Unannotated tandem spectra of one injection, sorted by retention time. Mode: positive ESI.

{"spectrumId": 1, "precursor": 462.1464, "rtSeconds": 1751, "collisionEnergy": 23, "mz": [70.0698, 99.8797, 208.1927, 261.1455, 281.7071, 432.9211], "I": [96, 90, 91, 81, 83, 100]}

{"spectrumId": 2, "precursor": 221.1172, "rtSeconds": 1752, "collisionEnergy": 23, "mz": [60.9200, 61.9860, 64.0049, 90.9767, 173.8245, 181.0400, 221.1172], "I": [5, 5, 6, 30, 5, 5, 100]}

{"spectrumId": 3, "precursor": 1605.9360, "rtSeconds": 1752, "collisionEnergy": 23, "mz": [178.4347, 187.6692, 196.1344, 221.3420, 228.9628, 290.1494, 432.6297, 500.1019, 777.2876], "I": [22, 20, 20, 27, 100, 23, 23, 25, 23]}

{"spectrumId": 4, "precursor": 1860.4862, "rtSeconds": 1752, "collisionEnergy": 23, "mz": [157.9422, 199.3410, 202.0894, 298.8745, 319.0076, 354.8762, 372.9268, 382.7118, 396.3300, 522.0232, 778.2047], "I": [53, 53, 100, 49, 48, 53, 52, 63, 58, 56, 70]}

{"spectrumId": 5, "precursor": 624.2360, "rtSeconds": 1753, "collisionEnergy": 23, "mz": [105.0525, 178.0993, 228.9660, 295.7529], "I": [90, 97, 96, 100]}

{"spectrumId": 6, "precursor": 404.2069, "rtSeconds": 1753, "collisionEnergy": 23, "mz": [170.9891, 190.9214, 199.7680, 228.9639, 315.3099, 350.0561], "I": [70, 63, 55, 100, 61, 63]}

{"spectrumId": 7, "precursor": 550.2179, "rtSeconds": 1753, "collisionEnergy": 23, "mz": [96.4953, 162.8660, 202.0894, 204.4731, 278.4172, 351.4977], "I": [49, 58, 100, 53, 51, 53]}

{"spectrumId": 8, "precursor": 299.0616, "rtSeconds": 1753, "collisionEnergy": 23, "mz": [93.0007, 191.0190, 202.0894, 225.1280], "I": [51, 50, 100, 67]}

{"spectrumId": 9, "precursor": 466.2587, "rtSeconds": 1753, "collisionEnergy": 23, "mz": [78.0463, 101.9811, 203.0849, 255.0773], "I": [16, 19, 100, 19]}

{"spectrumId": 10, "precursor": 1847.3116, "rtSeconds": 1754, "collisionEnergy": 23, "mz": [173.4335, 182.3070, 212.9260, 229.8907, 232.5879, 518.9413, 1041.4562, 1174.8623], "I": [86, 66, 63, 82, 70, 100, 85, 92]}

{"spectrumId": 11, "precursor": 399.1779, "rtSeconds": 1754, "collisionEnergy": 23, "mz": [193.1998, 250.1036, 391.0712, 399.1776], "I": [2, 2, 2, 100]}

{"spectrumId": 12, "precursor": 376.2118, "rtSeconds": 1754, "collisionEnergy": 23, "mz": [127.9636, 170.0574, 212.1744, 277.7136, 333.6626], "I": [97, 86, 85, 89, 100]}

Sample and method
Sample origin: Homo sapiens
Acquired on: Thermo Orbitrap Exploris 240
Time: 24 hours post infection
Material: cultured fibroblast cells
Treatment: HCMV infection (TB40/E-GFP)
Strain: HFF-hTERT fibroblasts
Sample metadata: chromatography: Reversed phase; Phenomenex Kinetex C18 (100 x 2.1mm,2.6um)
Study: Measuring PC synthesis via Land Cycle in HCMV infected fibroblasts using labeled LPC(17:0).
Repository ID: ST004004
